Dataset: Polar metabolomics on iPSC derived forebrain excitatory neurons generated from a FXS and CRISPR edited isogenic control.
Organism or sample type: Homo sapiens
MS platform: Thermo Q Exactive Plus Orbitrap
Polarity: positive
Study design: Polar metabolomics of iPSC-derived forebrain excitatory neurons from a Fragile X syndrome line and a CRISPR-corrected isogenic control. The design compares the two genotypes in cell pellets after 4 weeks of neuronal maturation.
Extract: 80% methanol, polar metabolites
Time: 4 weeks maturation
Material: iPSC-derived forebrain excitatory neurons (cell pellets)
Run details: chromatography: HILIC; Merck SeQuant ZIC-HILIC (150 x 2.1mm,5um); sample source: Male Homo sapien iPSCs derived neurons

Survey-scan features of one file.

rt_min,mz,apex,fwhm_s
9.23,278.087,1.5e5,12
9.23,280.102,8.7e4,10
9.23,511.096,7.7e4,10
9.23,656.252,6.2e4,20
9.23,73.085,4.0e4,33
9.23,287.062,3.9e4,20
9.23,149.071,2.9e4,26
9.25,428.036,6.5e4,17
9.25,220.040,5.1e4,17
9.25,318.079,4.9e4,6
9.25,112.112,4.6e4,29
9.25,173.128,3.0e4,41
9.25,178.035,2.6e4,15
9.28,245.113,1.3e5,15
9.28,265.080,1.1e5,26
9.28,156.070,5.8e4,12
9.28,237.996,5.0e4,9
9.28,188.130,3.9e4,13
9.28,165.102,3.3e4,23
9.28,197.129,3.1e4,16
9.28,238.144,2.6e4,10
9.30,112.051,1.6e5,31
9.30,138.055,1.4e5,13
9.30,608.089,1.1e5,13
9.30,216.014,8.8e4,12
9.30,268.030,5.3e4,19
9.30,160.097,3.9e4,102
9.30,153.066,3.4e4,19
9.30,205.082,3.3e4,10
9.30,140.021,2.7e4,23
9.33,132.077,1.7e5,16
9.33,245.074,1.5e5,15
9.33,630.071,6.9e4,15
9.33,206.025,4.7e4,7
9.33,324.059,4.2e4,6
9.33,167.082,3.8e4,172
9.33,129.139,3.7e4,29
9.35,178.059,2.2e5,25
9.35,204.087,1.5e5,15
9.35,576.193,9.5e4,22
9.35,136.048,7.1e4,19
9.35,166.064,5.8e4,28
9.35,286.028,4.3e4,15
9.35,155.982,4.1e4,16
9.35,199.015,4.0e4,15
9.35,151.035,4.0e4,23
9.35,253.023,3.7e4,29
9.35,156.150,3.7e4,10
9.35,165.068,3.6e4,25
9.35,405.009,3.4e4,10
9.35,192.033,3.1e4,10
9.37,111.092,4.2e5,49
9.37,120.102,1.7e5,32
9.37,71.074,9.4e4,33
9.37,239.106,7.3e4,23
9.37,136.950,5.5e4,19
9.37,96.958,5.5e4,20
9.37,405.199,5.0e4,19
9.37,144.927,4.3e4,22
9.37,183.149,4.0e4,33
9.37,164.930,3.9e4,15
9.37,228.123,3.5e4,10
9.40,137.984,8.8e4,20
9.40,120.972,4.8e4,17
9.40,214.969,4.6e4,10
9.40,197.008,4.5e4,19
9.40,203.007,4.4e4,13
9.40,128.107,3.0e4,15
9.40,211.029,2.8e4,13
9.40,251.989,2.7e4,12
9.40,181.031,2.6e4,9
9.40,212.033,2.5e4,7
9.42,128.954,3.6e5,20
9.42,125.038,1.4e5,46
9.42,157.988,9.8e4,45
9.42,251.054,7.2e4,29
9.42,186.944,5.9e4,15
9.42,202.922,5.7e4,16
9.42,180.044,5.0e4,31
9.42,162.929,4.9e4,10
9.42,200.041,4.0e4,15
9.42,204.066,3.9e4,20
9.42,126.103,3.0e4,28
9.42,203.184,2.6e4,25
9.45,141.051,1.6e5,36
9.45,231.097,1.0e5,17
9.45,118.091,7.8e4,22
9.45,122.007,6.7e4,17
9.45,89.108,6.5e4,25
9.45,115.964,4.6e4,35
9.45,118.075,2.9e4,12
9.45,261.121,2.8e4,20
9.45,194.137,2.7e4,26
9.45,143.049,2.6e4,17
9.45,223.154,2.6e4,9
9.47,111.092,4.3e5,20
9.47,164.067,3.5e5,46
9.47,75.100,2.9e5,91
9.47,156.981,4.1e4,23
9.47,100.051,3.1e4,51
9.50,114.092,4.3e5,104
9.50,365.105,1.6e5,26
9.50,239.014,1.4e5,9
9.50,241.031,4.8e4,16
9.50,189.123,4.4e4,54
9.50,105.070,3.8e4,26
9.50,76.040,2.3e4,16
9.52,124.041,1.2e5,16
9.52,207.972,8.2e4,9
9.52,252.048,8.1e4,31
9.52,369.056,5.2e4,9
9.52,277.139,4.3e4,15
9.52,260.992,3.5e4,6
9.52,232.170,2.2e4,9
9.54,185.990,3.6e5,12
9.54,347.074,7.5e4,9
9.54,348.991,7.4e4,9
9.54,241.985,6.0e4,10
9.54,312.178,5.7e4,7
9.54,124.938,4.3e4,10
9.54,246.049,3.7e4,9
9.54,342.974,3.7e4,7
9.54,238.972,2.5e4,6
9.54,292.114,2.4e4,12
9.54,204.134,2.3e4,15
9.57,83.061,3.8e5,12
9.57,327.009,1.9e5,15
9.57,205.022,1.0e5,10
9.57,367.164,9.5e4,9
9.57,364.994,9.2e4,7
9.57,221.000,9.1e4,12
9.57,468.029,7.6e4,9
9.57,220.004,6.8e4,10
9.57,488.002,6.7e4,10
9.57,262.026,5.6e4,9
9.57,171.088,5.1e4,17
9.57,326.997,4.9e4,9
9.57,305.014,3.9e4,6
9.57,490.011,3.8e4,7
9.57,157.028,3.5e4,35
9.57,104.037,3.3e4,41
9.57,112.059,3.3e4,48
9.57,262.151,3.2e4,10
9.57,241.180,2.4e4,9
9.59,105.111,3.8e5,13
9.59,120.966,1.7e5,23
9.59,395.161,1.2e5,9
9.59,343.012,1.1e5,12
9.59,325.092,9.6e4,9
9.59,232.140,9.5e4,10
9.59,446.033,8.4e4,9
9.59,156.070,7.6e4,22
9.59,462.011,7.2e4,9
9.59,205.035,6.1e4,19
9.59,290.084,4.2e4,6
9.59,82.053,3.4e4,15
9.59,167.093,2.8e4,17
9.59,149.082,2.6e4,12
9.59,227.102,2.5e4,36
9.59,156.066,2.1e4,6
9.62,446.046,1.4e5,12
9.62,466.021,8.1e4,9
9.62,587.052,7.2e4,7
9.62,418.969,6.9e4,6
9.62,603.030,5.9e4,6
9.62,111.069,4.7e4,38
9.62,175.090,3.7e4,57
9.62,108.056,3.0e4,22
9.62,118.099,2.3e4,19
9.64,424.064,2.6e5,9
9.64,268.103,1.4e5,19
9.64,353.114,1.2e5,10
9.64,565.083,1.0e5,9
9.64,212.085,9.6e4,35
9.64,402.991,5.0e4,10
9.64,544.010,4.9e4,9
9.64,444.960,4.2e4,10
9.64,302.999,3.9e4,7
9.64,280.162,2.9e4,12
9.64,133.097,2.8e4,20
9.67,214.083,1.1e5,12
9.67,332.109,8.1e4,12
9.67,321.952,3.5e4,9
9.67,83.050,2.9e4,17
9.67,184.087,2.6e4,7
9.67,212.109,2.4e4,15
9.69,323.108,1.2e5,12
9.69,422.978,8.6e4,13
9.69,212.106,7.1e4,61
9.69,500.968,5.9e4,10
9.69,134.071,5.1e4,51
9.69,589.029,4.8e4,10
9.69,516.946,3.4e4,9
9.69,170.129,3.4e4,26
9.69,192.102,3.3e4,52
9.69,159.076,2.7e4,15
9.71,296.097,1.0e5,20
9.71,567.969,6.4e4,7
9.71,161.993,2.8e4,16
9.71,81.070,2.7e4,15
9.71,164.092,2.6e4,10
9.71,239.069,2.4e4,7
9.71,101.116,2.1e4,29
9.71,84.064,2.1e4,7
9.74,299.970,8.8e4,16
9.74,118.091,7.9e4,42
9.74,401.918,6.8e4,20
9.74,457.926,6.0e4,26
9.74,124.041,5.9e4,28
9.74,400.976,4.8e4,20
9.74,283.967,4.4e4,33
9.74,144.031,4.0e4,16
9.74,162.076,3.6e4,52
9.74,135.076,3.0e4,10
9.74,149.071,3.0e4,111
9.74,170.093,2.3e4,57
9.76,502.945,1.1e5,15
9.76,545.986,6.7e4,13
9.76,473.903,5.2e4,25
9.76,375.927,4.0e4,26
9.76,183.078,3.3e4,64
9.79,379.936,1.3e5,16
9.79,335.073,1.0e5,13
9.79,524.926,7.0e4,13
9.79,170.117,3.4e4,165
9.79,283.165,3.2e4,29
9.81,459.902,2.5e5,15
9.81,223.075,1.5e5,13
9.81,134.045,8.8e4,16
9.81,135.092,4.5e4,39
9.81,140.011,4.1e4,16
9.81,223.154,3.4e4,33
9.81,202.108,2.9e4,31
9.81,179.118,2.8e4,26
9.81,154.053,2.7e4,20
9.81,275.175,2.2e4,36
9.81,194.122,2.1e4,17
9.83,481.884,1.5e5,19
9.83,98.985,1.1e5,20
9.83,121.076,1.1e5,22
9.83,308.091,6.9e4,26
9.83,220.037,3.8e4,7
9.83,97.029,3.7e4,26
9.83,103.087,3.1e4,51
9.83,195.113,2.9e4,26
9.83,298.059,2.9e4,13
9.83,112.040,2.6e4,49
9.83,182.081,2.5e4,38
9.86,336.894,1.7e5,28
9.86,319.072,7.0e4,13
9.86,147.092,5.5e4,22
9.86,519.869,3.1e4,13
9.86,149.107,2.6e4,9
9.86,119.049,2.1e4,17
9.86,168.066,2.0e4,15
9.88,120.066,3.3e5,48
9.88,264.071,1.1e5,12
9.88,122.060,5.2e4,36
9.88,503.866,4.7e4,23
9.88,252.144,4.6e4,45
9.88,148.087,4.3e4,57
9.88,164.128,3.3e4,19
9.88,156.042,3.0e4,13
9.88,170.081,2.7e4,33
9.88,433.887,2.5e4,13
9.88,128.143,2.4e4,15
9.88,205.004,2.3e4,9
9.91,438.842,2.1e5,25
9.91,246.061,4.7e4,13
9.91,152.107,3.9e4,48
9.91,238.180,3.1e4,28
9.91,174.076,2.8e4,19
9.93,234.061,1.1e5,15
9.93,460.824,9.1e4,29
9.93,118.082,7.5e4,63
9.93,256.928,3.5e4,47
9.93,258.110,3.5e4,23
9.93,153.066,2.7e4,168
9.93,181.097,2.6e4,54
9.93,495.886,2.3e4,10
9.96,416.860,2.7e5,20
9.96,252.071,2.5e5,16
9.96,324.059,1.3e5,12
9.96,447.067,1.0e5,12
9.96,216.050,5.9e4,15
9.96,309.093,5.3e4,10
9.96,378.096,4.9e4,10
9.96,137.059,3.3e4,45
9.96,168.102,2.9e4,19
9.96,166.050,2.8e4,12
9.96,183.113,2.5e4,33
9.96,461.918,2.4e4,9
9.96,133.097,2.3e4,15
9.96,177.957,2.3e4,25
9.98,140.071,1.6e5,23
9.98,578.775,3.0e4,16
9.98,335.931,2.5e4,36
9.98,150.091,2.5e4,13
9.98,570.794,2.1e4,23
10.00,245.068,3.3e4,22
10.00,124.938,3.2e4,67
10.00,476.827,3.1e4,20
10.00,286.238,2.4e4,16
10.00,365.105,2.3e4,13
10.03,115.123,1.4e5,64
10.03,305.949,3.8e4,39
10.03,482.806,3.5e4,19
10.03,358.934,3.0e4,53
10.03,147.065,2.7e4,13
10.03,226.107,2.5e4,23
10.03,185.128,2.5e4,16
10.03,232.169,2.2e4,17
10.03,169.072,2.1e4,26
10.05,430.861,1.1e5,54
10.05,124.041,6.2e4,17
10.05,111.044,3.5e4,42
10.05,350.895,3.4e4,52
10.05,137.082,3.2e4,114
10.05,103.062,3.2e4,19
10.05,71.069,3.0e4,25
10.05,149.082,2.6e4,15
10.05,472.817,2.5e4,10
10.08,104.104,2.4e5,12
10.08,169.097,4.0e4,64
10.08,209.128,3.8e4,98
10.08,202.108,3.4e4,157
10.08,498.809,3.3e4,22
10.08,182.092,3.1e4,22
10.08,107.071,2.9e4,31
10.08,196.133,2.2e4,10
10.08,177.127,2.2e4,13
10.10,414.884,1.6e5,38
10.10,405.009,1.6e5,15
10.13,316.907,2.6e4,17
10.13,168.065,2.5e4,7
10.13,154.097,2.3e4,6
10.13,234.149,2.3e4,15
10.13,309.973,2.2e4,20
10.13,194.154,2.0e4,9
10.15,100.112,3.6e5,164
10.15,70.066,2.5e5,99
10.15,105.104,1.8e5,19
10.15,508.003,1.0e5,20
10.15,332.884,5.1e4,42
10.15,584.088,3.6e4,12
10.15,194.137,3.0e4,17
10.15,207.998,3.0e4,7
10.15,107.049,2.4e4,13
10.15,159.100,2.3e4,28
10.15,174.124,2.0e4,17
10.17,104.111,2.8e5,19
10.17,357.933,1.7e5,69
10.17,436.866,8.7e4,61
10.17,118.090,7.3e4,93
10.17,186.016,5.4e4,15
10.17,104.141,5.4e4,17
10.17,589.044,4.6e4,12
10.17,240.925,4.2e4,63
10.17,104.074,3.6e4,18
10.17,283.122,3.2e4,58
10.17,479.908,2.8e4,35
10.17,123.081,2.5e4,23
10.20,398.068,2.0e5,10
10.20,373.911,1.1e5,64
10.20,106.111,8.7e4,25
10.20,278.909,4.5e4,82
10.20,143.118,4.5e4,36
10.20,422.036,4.3e4,13
10.20,228.123,3.4e4,48
10.20,238.180,3.3e4,20
10.20,359.931,2.9e4,25
10.20,164.070,2.1e4,15
10.22,104.104,2.1e5,13
10.22,205.155,7.6e4,13
10.22,104.114,5.7e4,23
10.22,104.120,4.7e4,15
10.22,156.981,4.1e4,157
10.22,146.118,3.1e4,120
10.22,124.112,3.0e4,64
10.22,158.165,2.6e4,17
10.22,237.054,2.4e4,6
10.25,358.876,9.9e4,36
10.25,452.843,8.4e4,63
10.25,388.078,7.7e4,10
10.25,291.130,4.1e4,9
10.25,220.097,3.2e4,19
10.25,472.818,3.0e4,13
10.25,240.108,2.1e4,9
10.27,104.117,3.9e4,34
10.27,170.081,3.1e4,25
10.27,192.102,2.6e4,72
10.27,187.108,2.6e4,47
10.27,160.116,2.0e4,16
10.27,188.107,1.9e4,10
10.30,140.071,1.2e5,57
10.30,429.279,2.7e4,15
10.30,154.098,2.4e4,12
10.30,112.112,2.3e4,35
10.32,277.967,3.4e4,48
10.32,418.842,3.3e4,22
